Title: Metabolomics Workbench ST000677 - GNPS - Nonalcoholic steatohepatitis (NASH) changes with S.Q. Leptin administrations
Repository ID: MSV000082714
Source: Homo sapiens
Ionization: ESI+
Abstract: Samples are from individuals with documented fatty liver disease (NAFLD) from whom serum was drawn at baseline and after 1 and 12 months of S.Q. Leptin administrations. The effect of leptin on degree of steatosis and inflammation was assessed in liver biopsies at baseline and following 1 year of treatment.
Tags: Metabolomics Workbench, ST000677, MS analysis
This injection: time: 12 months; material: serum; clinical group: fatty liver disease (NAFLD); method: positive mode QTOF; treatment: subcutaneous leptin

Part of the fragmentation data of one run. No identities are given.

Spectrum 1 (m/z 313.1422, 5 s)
TOP (>50%):
91.053, 149.020, 313.138
HIGH (15-50%):
205.081
LOW (<4%):
239.065, 269.034

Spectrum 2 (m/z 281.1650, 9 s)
TOP (>50%):
149.023, 150.026, 151.028
HIGH (15-50%):
207.091, 281.165
MID (4-15%):
206.089
LOW (<4%):
121.028, 122.033, 123.034, 205.086

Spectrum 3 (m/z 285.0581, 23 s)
TOP (>50%):
120.966, 202.968
HIGH (15-50%):
104.992, 225.035
MID (4-15%):
186.995, 203.067, 241.079, 243.113
LOW (<4%):
165.014, 226.025, 228.088

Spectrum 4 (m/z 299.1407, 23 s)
TOP (>50%):
299.138
HIGH (15-50%):
135.002
MID (4-15%):
211.122, 212.130, 217.082, 225.101, 239.117, 271.144
LOW (<4%):
130.938, 186.999, 196.101, 197.107, 217.008, 224.093, 226.110, 238.113, 240.127, 254.118, 255.113, 255.137, 257.126, 284.115

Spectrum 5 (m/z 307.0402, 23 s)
TOP (>50%):
225.035, 307.044
MID (4-15%):
225.107, 247.087
LOW (<4%):
104.992, 224.902, 246.955, 263.061

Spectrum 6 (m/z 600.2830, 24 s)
TOP (>50%):
285.120, 299.138, 302.149
HIGH (15-50%):
300.134
MID (4-15%):
243.114, 268.995, 298.153, 301.154, 540.093, 582.244, 582.268
LOW (<4%):
270.002, 270.955, 283.105, 284.969, 322.125, 432.996, 518.021, 539.980, 582.220, 583.229, 594.374

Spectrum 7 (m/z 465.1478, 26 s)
TOP (>50%):
136.939, 300.947, 301.141
HIGH (15-50%):
186.994, 202.968, 218.944, 284.973, 382.951
MID (4-15%):
104.993, 120.966, 366.977
LOW (<4%):
219.044, 269.001, 367.063, 383.021, 383.045, 383.208

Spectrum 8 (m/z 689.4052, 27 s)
TOP (>50%):
409.163, 689.400
MID (4-15%):
410.169, 425.139, 627.217, 629.221
LOW (<4%):
411.169, 425.118, 524.964, 629.063, 629.117

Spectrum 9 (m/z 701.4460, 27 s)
TOP (>50%):
701.445
HIGH (15-50%):
425.140, 641.188
MID (4-15%):
409.158, 537.264, 581.239, 641.165
LOW (<4%):
133.085, 147.105, 295.105, 373.052, 425.118, 462.205, 521.214, 521.261, 597.098, 597.192, 641.146, 652.369, 660.377, 665.166, 692.958

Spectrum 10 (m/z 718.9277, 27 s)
TOP (>50%):
718.923
LOW (<4%):
147.104, 160.900, 191.129, 333.186, 409.126, 409.165, 425.131, 425.155, 427.144, 441.142, 473.110, 554.860, 636.934, 657.164, 658.883, 658.905, 659.144, 659.185, 659.251, 700.903, 716.640

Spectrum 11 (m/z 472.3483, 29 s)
TOP (>50%):
437.324, 455.326, 472.348
HIGH (15-50%):
293.245, 337.236, 419.313
MID (4-15%):
263.237, 383.292, 401.304
LOW (<4%):
89.059, 133.086, 147.101, 189.153, 205.146, 245.224, 251.199, 267.193, 277.218, 279.229, 281.247, 301.211, 373.305

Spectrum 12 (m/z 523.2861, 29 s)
TOP (>50%):
523.286
HIGH (15-50%):
137.070, 410.158, 425.132
MID (4-15%):
387.180, 409.166, 514.358, 514.856
LOW (<4%):
105.074, 133.085, 147.101, 159.139, 177.117, 245.112, 285.125, 333.228, 335.225, 461.105, 488.341, 505.368, 506.306, 506.363

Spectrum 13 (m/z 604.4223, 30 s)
TOP (>50%):
604.425
MID (4-15%):
587.400
LOW (<4%):
89.060, 103.078, 133.087, 147.101, 177.113, 205.145, 218.124, 218.151, 218.203, 291.107, 291.122, 292.113, 307.211, 317.086, 336.107, 409.169, 410.173, 560.247, 586.213, 587.439

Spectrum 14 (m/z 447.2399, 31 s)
TOP (>50%):
447.239
MID (4-15%):
59.063
LOW (<4%):
60.064, 60.083, 105.069, 121.063, 133.063, 140.144, 147.067, 271.201, 297.131, 387.183, 388.183, 401.344, 411.317, 416.212, 429.190, 429.336, 430.187, 430.209, 430.281

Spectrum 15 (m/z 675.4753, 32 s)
TOP (>50%):
437.191, 675.471
LOW (<4%):
666.964

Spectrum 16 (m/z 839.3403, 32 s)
TOP (>50%):
453.165
HIGH (15-50%):
425.134, 839.336

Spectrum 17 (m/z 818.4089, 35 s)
TOP (>50%):
415.211, 432.238
HIGH (15-50%):
387.180, 404.207, 818.411
MID (4-15%):
119.085, 281.137
LOW (<4%):
135.079, 267.122

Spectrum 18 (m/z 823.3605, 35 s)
TOP (>50%):
437.193
HIGH (15-50%):
409.162, 823.366

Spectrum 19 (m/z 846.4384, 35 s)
TOP (>50%):
415.211, 432.237
HIGH (15-50%):
846.442
MID (4-15%):
119.085, 135.080, 281.139, 295.117, 397.201
LOW (<4%):
413.894

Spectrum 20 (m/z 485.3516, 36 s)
TOP (>50%):
485.356
HIGH (15-50%):
71.061, 476.842
MID (4-15%):
89.061, 147.101, 159.136, 425.124
LOW (<4%):
59.052, 101.095, 133.085, 145.120, 177.114, 185.010, 191.127, 203.164, 245.045, 283.175, 431.351, 432.315, 450.329, 468.344, 477.342

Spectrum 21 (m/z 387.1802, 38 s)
TOP (>50%):
105.070, 387.183
HIGH (15-50%):
331.130
MID (4-15%):
102.129, 121.065, 175.015, 267.125
LOW (<4%):
69.036, 77.040, 93.071, 103.054, 119.048, 129.055, 133.067, 147.064, 219.137, 231.075, 275.069, 281.101, 286.142, 369.163, 369.179

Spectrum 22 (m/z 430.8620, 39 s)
TOP (>50%):
133.064, 297.132
HIGH (15-50%):
279.122, 395.296, 415.212
MID (4-15%):
119.087, 135.079, 151.071, 280.127, 367.304, 377.275, 396.189, 413.183, 413.304, 414.192
LOW (<4%):
120.087, 129.057, 177.125, 297.226, 311.185, 395.191, 414.211

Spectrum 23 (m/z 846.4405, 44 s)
TOP (>50%):
415.210
HIGH (15-50%):
432.236, 846.440
MID (4-15%):
119.085, 135.079, 281.137
LOW (<4%):
295.116, 397.200

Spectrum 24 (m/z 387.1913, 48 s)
TOP (>50%):
331.130, 387.194
HIGH (15-50%):
175.014, 314.123, 370.184
MID (4-15%):
231.076, 275.066, 313.121
LOW (<4%):
83.050, 105.070, 227.046, 327.080

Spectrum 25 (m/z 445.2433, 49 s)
TOP (>50%):
445.244
HIGH (15-50%):
59.063
LOW (<4%):
147.072, 253.198, 271.204, 364.327, 391.302, 392.313, 392.329, 409.312, 409.335, 410.338, 427.323, 428.345

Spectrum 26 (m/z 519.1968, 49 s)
TOP (>50%):
437.192
HIGH (15-50%):
459.176, 519.199
MID (4-15%):
416.216
LOW (<4%):
119.085, 502.277, 502.302

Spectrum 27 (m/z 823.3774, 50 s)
TOP (>50%):
437.194, 823.377
HIGH (15-50%):
409.173
LOW (<4%):
438.196

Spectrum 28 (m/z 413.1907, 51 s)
TOP (>50%):
133.064, 279.119
HIGH (15-50%):
263.127
MID (4-15%):
105.068, 115.076, 119.087, 129.053, 135.080, 151.077, 377.314, 395.178, 395.309, 396.308
LOW (<4%):
59.064, 83.050, 107.087, 111.044, 157.102, 321.223, 377.299, 395.200, 404.303

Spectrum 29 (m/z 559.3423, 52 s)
TOP (>50%):
559.339
MID (4-15%):
59.063, 416.258, 541.386, 542.402, 550.395, 550.891
LOW (<4%):
59.052, 89.061, 101.096, 133.084, 177.112, 191.122, 203.157, 323.226, 349.267, 437.204, 499.289, 503.153, 515.148, 539.137, 557.628

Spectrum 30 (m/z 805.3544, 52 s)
TOP (>50%):
437.193
MID (4-15%):
391.177

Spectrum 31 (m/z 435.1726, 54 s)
TOP (>50%):
435.172
HIGH (15-50%):
418.219
MID (4-15%):
119.085, 120.089
LOW (<4%):
108.090, 121.093, 133.064, 134.069, 135.082, 136.083, 155.061, 247.168, 281.129, 283.142, 284.149, 321.138, 400.249, 417.212, 417.234, 417.330, 418.309, 420.250

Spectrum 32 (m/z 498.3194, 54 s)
TOP (>50%):
498.321
HIGH (15-50%):
102.128, 438.194, 463.345, 481.350
MID (4-15%):
249.186, 267.184, 283.177, 403.313, 438.213, 445.340, 480.298
LOW (<4%):
101.111, 199.165, 295.227, 331.285, 372.985, 397.155, 427.314, 435.341, 437.188, 463.380

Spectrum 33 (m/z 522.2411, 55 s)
TOP (>50%):
449.147
HIGH (15-50%):
393.085, 505.220, 522.240
MID (4-15%):
337.022, 385.166
LOW (<4%):
105.070, 260.992, 265.108, 437.195, 466.179, 513.376

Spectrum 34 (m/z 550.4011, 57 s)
TOP (>50%):
550.403
HIGH (15-50%):
515.373, 533.379, 541.887
MID (4-15%):
159.136, 217.183, 385.163, 437.207
LOW (<4%):
59.061, 89.061, 101.097, 105.069, 131.098, 189.157, 203.163, 237.141, 393.090, 449.140, 494.199, 497.368, 505.219, 509.318

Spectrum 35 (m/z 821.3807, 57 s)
TOP (>50%):
407.183, 437.192, 821.383
MID (4-15%):
479.238
LOW (<4%):
159.137, 203.167, 804.557

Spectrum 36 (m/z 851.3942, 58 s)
TOP (>50%):
437.193
HIGH (15-50%):
851.396

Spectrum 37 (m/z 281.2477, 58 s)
TOP (>50%):
133.066, 149.024, 150.026, 151.028
HIGH (15-50%):
207.090
MID (4-15%):
105.069, 107.089, 121.028, 135.082, 206.089, 221.125, 245.225, 263.236
LOW (<4%):
69.037, 81.072, 95.087, 97.102, 109.105, 122.033, 147.117, 151.108, 205.089

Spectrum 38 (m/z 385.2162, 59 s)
TOP (>50%):
133.065, 251.128
MID (4-15%):
235.130
LOW (<4%):
105.068, 119.084, 332.270, 367.188, 367.309, 368.296

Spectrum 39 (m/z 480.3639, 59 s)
TOP (>50%):
445.330, 463.342
HIGH (15-50%):
221.156, 223.165, 409.308, 420.185, 427.322, 435.179, 463.224
MID (4-15%):
119.085, 184.071, 185.131, 203.145, 230.249, 279.240, 363.317, 373.297, 399.328, 417.350, 421.172, 462.304, 462.374

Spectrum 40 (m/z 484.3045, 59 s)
TOP (>50%):
431.350, 449.362, 467.366, 484.306
HIGH (15-50%):
88.113, 403.355, 413.339
MID (4-15%):
173.154, 327.202, 389.343, 421.367
LOW (<4%):
59.053, 115.111, 159.134, 161.118, 175.148, 217.181, 273.257, 277.215, 295.214, 395.325, 397.202

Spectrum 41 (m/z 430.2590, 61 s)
TOP (>50%):
88.113, 430.258
HIGH (15-50%):
133.065, 251.128
MID (4-15%):
119.087, 413.192
LOW (<4%):
59.062, 135.080, 151.097, 189.174, 225.186, 245.115, 279.125, 377.301, 385.205, 395.178, 395.214, 395.286, 395.310, 413.232, 413.319, 413.347

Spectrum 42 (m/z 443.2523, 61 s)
TOP (>50%):
443.254
HIGH (15-50%):
59.062, 389.339
MID (4-15%):
263.127, 264.134, 398.209, 407.349, 425.346
LOW (<4%):
59.091, 100.110, 101.110, 119.086, 120.092, 147.118, 218.130, 277.244, 371.330, 383.027, 390.346, 408.322, 408.334, 425.365

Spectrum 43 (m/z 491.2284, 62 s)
TOP (>50%):
491.231
HIGH (15-50%):
432.209, 473.361
MID (4-15%):
59.064, 377.268, 403.352, 431.224, 437.334, 455.360
LOW (<4%):
279.233, 305.243, 343.262, 359.297, 395.339, 413.335, 413.361, 427.368, 432.248, 447.344, 455.334, 455.347, 473.321

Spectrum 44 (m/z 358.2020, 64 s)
TOP (>50%):
341.092, 358.203
HIGH (15-50%):
149.023, 256.964, 313.140
MID (4-15%):
59.062, 91.055, 173.134, 205.084, 229.040, 281.205, 309.201, 309.238, 323.262, 341.181, 341.270, 341.314
LOW (<4%):
239.087, 253.147, 281.265, 323.153, 341.127

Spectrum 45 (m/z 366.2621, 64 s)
TOP (>50%):
88.113
HIGH (15-50%):
366.263
MID (4-15%):
279.093
LOW (<4%):
88.078, 349.238

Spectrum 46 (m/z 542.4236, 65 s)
TOP (>50%):
184.073, 524.311
HIGH (15-50%):
104.107
MID (4-15%):
125.000, 525.180, 525.400, 540.601
LOW (<4%):
86.097, 173.155, 217.179, 230.248

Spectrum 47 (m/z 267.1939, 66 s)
TOP (>50%):
98.985
HIGH (15-50%):
155.049, 211.112
MID (4-15%):
80.977, 164.954, 207.178, 235.177, 249.219
LOW (<4%):
57.073, 81.070, 91.061, 109.104, 184.149, 249.191

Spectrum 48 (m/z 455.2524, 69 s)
TOP (>50%):
455.253
HIGH (15-50%):
59.063
MID (4-15%):
391.349, 395.348, 401.341, 419.357, 446.833
LOW (<4%):
143.118, 145.121, 159.139, 367.353, 377.351, 383.336, 392.360, 402.322, 437.375, 438.308, 438.356

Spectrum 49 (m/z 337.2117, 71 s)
TOP (>50%):
59.063, 337.212
MID (4-15%):
133.066, 159.116, 187.112
LOW (<4%):
119.085, 144.092, 145.099, 254.081, 279.087

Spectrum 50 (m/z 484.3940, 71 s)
TOP (>50%):
431.351, 467.371, 484.389
HIGH (15-50%):
403.357, 413.341, 421.370, 449.361
MID (4-15%):
88.112, 263.236, 279.234, 281.250, 385.349, 389.340
LOW (<4%):
133.084, 273.243, 291.233, 295.227, 319.226, 319.262, 327.204, 333.279, 395.335

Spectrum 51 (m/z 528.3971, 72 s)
TOP (>50%):
493.388, 511.396, 528.400
HIGH (15-50%):
475.377, 519.879
MID (4-15%):
349.306, 351.253, 405.369, 439.357, 457.365
LOW (<4%):
133.084, 145.119, 159.138, 205.152, 207.175, 287.244, 315.228, 379.295, 387.277, 395.346, 415.352, 451.366

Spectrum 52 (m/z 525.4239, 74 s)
TOP (>50%):
525.419
HIGH (15-50%):
59.062
MID (4-15%):
466.262, 489.416, 507.381, 508.359
LOW (<4%):
111.088, 169.102, 175.146, 339.192, 339.286, 355.198, 375.286, 447.344, 448.339, 482.223, 489.310, 489.351, 490.376, 505.324, 507.406, 508.349

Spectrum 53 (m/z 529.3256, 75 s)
TOP (>50%):
529.328
MID (4-15%):
59.063, 476.377, 493.390, 494.382, 494.411, 512.398, 520.380
LOW (<4%):
159.133, 350.307, 388.282, 388.296, 440.349, 456.286, 457.232, 458.373, 469.150, 511.404, 512.265, 516.295, 520.869, 520.890

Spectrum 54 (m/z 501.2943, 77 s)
TOP (>50%):
501.295
HIGH (15-50%):
59.063
LOW (<4%):
209.145, 291.155, 338.285, 345.273, 419.181, 448.375, 458.234, 465.375, 466.359, 483.377, 499.714

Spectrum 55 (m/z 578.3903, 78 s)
TOP (>50%):
520.338
HIGH (15-50%):
578.393
MID (4-15%):
184.073, 502.324

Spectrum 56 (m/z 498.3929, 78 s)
TOP (>50%):
498.398
HIGH (15-50%):
327.200, 481.373
MID (4-15%):
133.085, 463.366
LOW (<4%):
59.061, 81.070, 89.061, 177.113, 221.147, 239.153, 277.214, 283.180, 295.231, 323.248, 372.981, 427.319, 444.378, 444.409, 445.369, 463.331, 480.332

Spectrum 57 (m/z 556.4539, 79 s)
TOP (>50%):
521.420, 539.428
HIGH (15-50%):
503.407, 556.449
MID (4-15%):
379.284, 391.357, 467.390, 485.404
LOW (<4%):
223.169, 263.235, 279.231, 281.245, 317.272, 343.259, 345.277, 375.358, 405.376, 457.415

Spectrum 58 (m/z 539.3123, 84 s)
TOP (>50%):
521.416, 539.311
HIGH (15-50%):
503.409
MID (4-15%):
104.107, 391.359, 455.181, 485.398, 502.330, 504.409, 522.418
LOW (<4%):
240.100, 319.193, 337.272, 343.259, 375.361, 379.285, 405.373, 467.387, 486.396, 499.208, 502.264, 509.779

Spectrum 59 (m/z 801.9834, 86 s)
TOP (>50%):
542.321
HIGH (15-50%):
483.245, 801.982
MID (4-15%):
520.335, 543.331
LOW (<4%):
104.108, 518.317, 544.337, 566.323

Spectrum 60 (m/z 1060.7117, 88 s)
TOP (>50%):
542.320, 1060.711
HIGH (15-50%):
592.334
MID (4-15%):
518.319, 519.324, 520.331
LOW (<4%):
483.245, 521.342, 522.258, 543.325, 566.316, 568.336

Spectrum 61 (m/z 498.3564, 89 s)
TOP (>50%):
184.073
HIGH (15-50%):
185.076, 186.077
MID (4-15%):
124.999, 445.365, 463.376, 480.337, 481.380
LOW (<4%):
86.097, 417.370

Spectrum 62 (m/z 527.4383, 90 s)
TOP (>50%):
527.441
HIGH (15-50%):
59.062
MID (4-15%):
468.278
LOW (<4%):
104.107, 219.174, 240.098, 313.271, 386.276, 424.253, 455.193, 467.280, 468.315, 469.308, 492.370, 492.401, 509.281, 509.320, 510.382, 525.772

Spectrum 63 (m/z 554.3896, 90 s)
TOP (>50%):
496.339
HIGH (15-50%):
184.073, 554.391
MID (4-15%):
519.405
LOW (<4%):
478.327, 537.410
